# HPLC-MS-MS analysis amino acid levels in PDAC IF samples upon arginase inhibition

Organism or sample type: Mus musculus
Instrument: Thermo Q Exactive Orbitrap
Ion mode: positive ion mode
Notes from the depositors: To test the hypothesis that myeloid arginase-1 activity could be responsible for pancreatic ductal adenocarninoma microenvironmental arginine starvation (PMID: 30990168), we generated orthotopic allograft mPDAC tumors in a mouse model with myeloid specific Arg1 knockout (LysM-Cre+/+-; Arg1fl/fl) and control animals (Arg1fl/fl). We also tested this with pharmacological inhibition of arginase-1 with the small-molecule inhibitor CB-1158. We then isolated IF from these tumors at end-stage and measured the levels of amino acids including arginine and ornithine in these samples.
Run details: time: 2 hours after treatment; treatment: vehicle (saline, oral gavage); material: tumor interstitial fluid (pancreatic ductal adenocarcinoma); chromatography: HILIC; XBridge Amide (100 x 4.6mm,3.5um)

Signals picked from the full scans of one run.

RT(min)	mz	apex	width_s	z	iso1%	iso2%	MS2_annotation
9.02	181.9613	4.2e6	10	1	3	14
9.02	185.9684	3.0e6	10	-	-	-
9.02	208.9722	2.5e6	11	1	5	13
9.02	136.9337	9.6e5	10	-	-	-
9.05	257.0311	1.6e7	10	1	1	14
9.05	355.0077	2.9e6	10	1	3	20
9.05	252.0143	1.3e6	10	-	-	-
9.05	452.9846	1.3e6	9	1	5	28
9.05	240.9993	1.1e6	13	-	-	-
9.07	166.9505	4.8e6	6	-	-	-
9.07	94.9295	3.3e6	14	-	-	-
9.07	81.9877	1.7e6	9	-	-	-
9.07	120.1033	1.4e6	14	-	-	-
9.07	231.9882	1.2e6	13	1	7	13
9.09	136.9400	1.8e8	16	1	2	15
9.09	234.9168	8.9e7	13	1	4	22
9.09	176.8751	6.2e6	13	1	1	21
9.09	112.8956	3.9e6	10	-	-	-
9.09	122.9244	1.7e6	14	-	-	-
9.09	318.8779	1.5e6	11	1	6	28
9.09	290.8831	1.4e6	11	-	-	-
9.09	238.9130	1.3e6	11	-	-	-
9.09	220.9012	1.2e6	11	-	-	-
9.09	114.8926	1.2e6	19	-	-	-
9.09	308.8492	1.1e6	11	-	-	-
9.12	332.8935	4.6e7	10	1	6	29
9.12	430.8703	1.1e7	10	1	9	34
9.12	336.8893	1.2e6	10	1	7	-
9.12	140.9361	9.9e5	14	-	-	-
9.12	479.0554	9.8e5	10	1	15	16
9.14	136.9456	1.1e6	16	-	-	-
9.16	414.8964	1.3e7	7	1	8	27
9.16	241.0571	1.2e6	19	-	-	-
9.16	274.9093	1.1e6	7	-	-	-
9.19	218.9429	7.7e7	9	1	4	15
9.19	316.9196	4.3e7	9	1	6	20
9.19	79.9896	1.8e7	17	1	2	-
9.19	64.0159	1.3e7	4	-	-	-
9.19	496.8995	4.5e6	6	1	8	8
9.19	160.9012	3.0e6	9	-	-	-
9.19	302.9042	1.2e6	7	-	-	-
9.21	300.9457	5.8e7	9	1	6	13
9.21	64.0159	2.2e7	7	-	-	-
9.21	398.9224	1.8e7	7	1	8	19
9.21	105.0422	1.1e7	6	-	-	-
9.21	480.9255	9.8e6	7	1	10	19
9.21	286.9301	1.5e6	9	-	-	-
9.21	258.9355	1.2e6	7	-	-	-
9.24	120.9661	5.0e7	14	1	2	8
9.24	382.9485	2.3e7	10	1	8	13
9.24	104.1069	8.2e6	7	1	4	-
9.24	150.9766	2.2e6	10	-	-	-
9.24	144.9272	2.1e6	11	-	-	-
9.24	96.9217	1.6e6	7	-	-	-
9.24	161.9925	1.5e6	13	-	-	-
9.24	276.9013	9.9e5	9	-	-	-
9.26	464.9514	1.3e7	10	1	10	13
9.26	260.9276	1.2e6	13	-	-	-
9.28	284.9718	1.0e8	17	1	7	6
9.28	202.9690	8.7e7	14	1	4	7
9.28	270.9563	2.4e6	14	-	-	-
9.28	242.9614	1.5e6	13	-	-	-
9.28	308.9328	1.4e6	13	-	-	-
9.31	64.0159	5.5e7	6	-	-	-
9.31	366.9745	4.2e7	18	1	8	6
9.33	105.0421	2.8e7	8	-	-	-
9.33	448.9775	2.4e7	21	1	10	7
9.35	64.0159	6.4e7	6	-	-	-
9.35	217.0054	1.3e6	55	-	-	-
9.38	186.9855	2.0e6	18	-	-	-
9.40	64.0159	7.2e7	7	-	-	-
9.40	135.0026	4.5e6	39	-	-	-
9.47	104.9921	2.2e8	17	1	2	-
9.47	254.9825	6.0e6	51	-	-	-
9.47	172.9795	2.1e6	51	-	-	-
9.47	336.9850	1.9e6	46	1	10	-
9.49	353.0050	2.2e6	51	-	-	-
9.49	90.9765	1.4e6	54	-	-	-
9.49	82.0262	1.0e6	61	-	-	-
9.54	228.0215	3.4e6	54	-	-	-
9.54	186.9863	2.5e6	45	-	-	-
9.54	268.9829	2.3e6	51	-	-	-
9.54	269.0131	1.8e6	19	-	-	-
9.54	187.0021	1.6e6	42	-	-	-
9.54	418.9881	1.6e6	45	1	13	-
9.57	433.0036	8.3e7	51	1	10	2
9.59	186.9950	3.2e8	54	1	4	1
9.59	268.9979	3.2e8	51	1	7	1
9.59	351.0006	1.3e8	51	1	9	-
9.59	64.0159	7.2e7	13	1	2	-
9.59	146.0186	4.7e7	48	-	-	-
9.59	105.0421	3.7e7	35	-	-	-
9.59	79.9896	4.1e6	24	-	-	-
9.59	83.0602	3.8e6	19	-	-	-
9.59	244.9536	2.8e6	55	1	5	-
9.59	299.0083	1.9e6	52	-	-	-
9.59	326.9563	1.4e6	54	-	-	-
9.59	408.9590	1.1e6	54	1	13	30
9.62	104.9922	2.3e8	11	-	-	-
9.66	83.0603	2.8e6	10	-	-	-
9.78	165.0132	2.8e6	58	-	-	-
9.80	64.0159	6.7e7	17	-	-	-
9.80	83.0602	4.2e6	10	-	-	-
9.80	106.0454	1.5e6	58	-	-	-
9.83	268.9861	2.2e6	52	-	-	-
9.83	147.0219	2.1e6	56	1	11	-
9.83	186.9881	2.0e6	31	-	-	-
9.83	104.9884	1.7e6	42	-	-	-
9.85	269.0127	1.4e6	7	-	-	-
9.94	186.9917	5.6e6	23	-	-	-
10.01	64.0159	6.3e7	6	-	-	-
10.01	105.0420	2.8e7	8	-	-	-
10.04	186.9871	1.9e6	16	-	-	-
10.04	456.9648	1.9e6	35	-	-	-
10.06	64.0159	5.9e7	17	-	-	-
10.06	62.9819	1.2e6	10	-	-	-
10.06	104.9960	1.0e6	15	-	-	-
10.11	187.0041	1.4e6	11	-	-	-
10.15	226.9875	1.1e7	35	-	-	-
10.15	292.9590	8.6e6	35	1	6	-
10.15	374.9618	4.8e6	34	-	-	-
10.15	80.9478	1.1e6	78	-	-	-
10.18	128.9533	1.7e7	33	1	1	1
10.18	270.9771	1.2e6	38	-	-	-
10.20	79.9896	2.2e6	22	1	4	-
10.20	62.9819	1.8e6	17	-	-	-
10.20	242.9614	1.7e6	20	1	6	-
10.20	308.9328	1.5e6	21	-	-	-
10.20	250.9488	1.1e6	14	-	-	-
10.20	106.9713	1.1e6	29	-	-	-
10.20	207.9718	1.0e6	23	-	-	-
10.20	164.9298	9.7e5	29	-	-	-
10.22	83.0602	4.8e6	25	-	-	-
10.30	142.0262	4.0e6	9	-	-	-
10.32	112.0868	7.3e6	10	1	6	-
10.32	144.9273	3.3e6	25	1	1	7
10.35	164.0081	1.9e6	37	-	-	-
10.35	185.9901	1.7e6	28	-	-	-
10.35	142.9479	1.0e6	32	-	-	-
10.37	146.1650	5.8e6	34	-	-	-
10.37	83.0603	5.0e6	12	-	-	-
10.37	222.0047	1.2e6	77	-	-	-
10.37	78.9556	1.0e6	38	-	-	-
10.47	104.1069	2.9e6	39	1	5	-
10.49	114.0661	2.8e6	33	-	-	-
10.52	142.0263	5.3e6	41	-	-	-
10.52	129.1021	1.6e6	18	1	6	-
10.62	118.0861	2.0e6	28	-	-	-	C5H12NO2+
10.75	64.0159	2.8e6	8	-	-	-
10.79	268.9980	1.6e6	6	-	-	-
10.92	206.0550	3.0e6	64	1	5	-
10.92	118.0861	1.9e6	12	-	-	-	C5H12NO2+
10.95	268.9982	1.6e6	6	-	-	-
10.97	90.0549	2.2e6	14	-	-	-
11.05	81.0447	1.1e6	17	-	-	-
11.07	83.0603	4.1e6	8	-	-	-
11.07	114.0661	2.6e6	52	-	-	-
11.07	118.0861	2.0e6	9	-	-	-	C5H12NO2+
11.07	104.1069	1.6e6	41	-	-	-
11.12	222.0289	1.4e6	73	1	5	7
11.15	184.0730	1.8e7	80	1	5	1	C5H15NO4P+
11.20	81.0447	1.1e6	43	-	-	-
11.66	118.0861	1.9e6	35	-	-	-	C5H12NO2+
11.66	74.0600	1.3e6	34	-	-	-
11.71	116.0705	3.7e6	56	-	-	-	C5H10NO2+
11.73	139.1047	2.6e6	6	-	-	-
11.76	203.1500	8.1e6	15	1	7	-
11.76	105.0422	1.0e6	28	-	-	-
11.78	75.0756	2.9e6	7	-	-	-
11.81	83.0603	4.4e6	13	-	-	-
11.81	189.1343	1.2e6	27	-	-	-
11.86	90.0549	2.2e6	22	-	-	-
11.88	75.0755	4.4e6	6	-	-	-
11.88	64.0159	1.6e6	31	-	-	-
11.93	139.1108	2.0e6	35	-	-	-
11.96	140.1077	1.9e8	37	-	-	-
11.96	122.0844	6.5e7	34	1	0	-
11.96	122.0967	2.4e7	17	-	-	-
11.96	133.0970	1.7e7	35	1	5	-
11.96	139.1047	7.0e6	34	-	-	-
11.96	116.0705	6.5e6	41	1	6	-	C5H10NO2+
11.96	121.0810	2.3e6	22	-	-	-
11.96	118.0861	1.9e6	9	-	-	-
11.96	279.2082	1.3e6	23	-	-	-
12.03	140.1134	1.4e6	37	-	-	-
12.03	140.1031	1.4e6	10	-	-	-
12.05	246.1808	2.8e6	22	1	12	-
12.05	115.0865	1.9e6	44	1	6	-
12.08	75.0755	5.1e6	13	-	-	-
12.08	83.0603	4.9e6	25	-	-	-
12.08	90.0549	2.1e6	51	-	-	-
12.08	140.1024	1.4e6	25	1	3	-
12.08	191.1386	1.1e6	26	1	12	-
12.10	140.1122	1.1e6	37	-	-	-
12.13	155.1267	1.1e7	9	-	-	-
12.13	148.1158	2.4e6	9	-	-	-
12.13	137.1034	1.5e6	9	-	-	-
12.18	357.2487	1.7e6	21	1	17	3
12.18	121.0810	1.7e6	21	-	-	-
12.20	75.0755	4.1e6	10	-	-	-
12.20	175.1187	1.5e6	32	1	6	-	Arginine, C6H14N4O2 [M+H]+
12.22	139.1189	1.0e6	38	-	-	-
12.27	185.1269	4.5e7	32	-	-	-
12.27	147.1125	4.1e7	30	1	0	-
12.27	189.1594	2.2e7	25	1	9	-
12.27	155.1267	1.5e7	24	-	-	-
12.27	130.0862	1.1e7	31	1	6	-	C6H12NO2+
12.27	148.1159	2.9e6	24	1	2	-
12.27	184.1237	2.1e6	31	-	-	-
12.30	137.1034	2.1e6	24	-	-	-
12.32	161.1282	4.8e6	27	-	-	-
12.32	75.0756	3.5e6	10	-	-	-
12.39	118.0861	2.1e6	54	-	-	-
12.47	83.0603	4.5e6	24	-	-	-
12.52	74.0600	1.4e6	90	-	-	-
12.52	139.1190	1.0e6	16	-	-	-
12.77	83.0603	3.6e6	6	-	-	-
12.90	83.0603	3.6e6	6	-	-	-
13.13	90.0549	1.8e6	26	-	-	-
13.43	147.1126	1.3e6	27	-	-	-
13.51	90.0549	1.5e6	30	-	-	-
13.61	83.0603	4.6e6	8	-	-	-
13.68	83.0603	4.9e6	8	-	-	-
13.71	118.0861	1.7e6	41	-	-	-	C5H12NO2+
14.17	118.0861	1.5e6	47	-	-	-	C5H12NO2+
14.37	83.0603	5.6e6	50	-	-	-
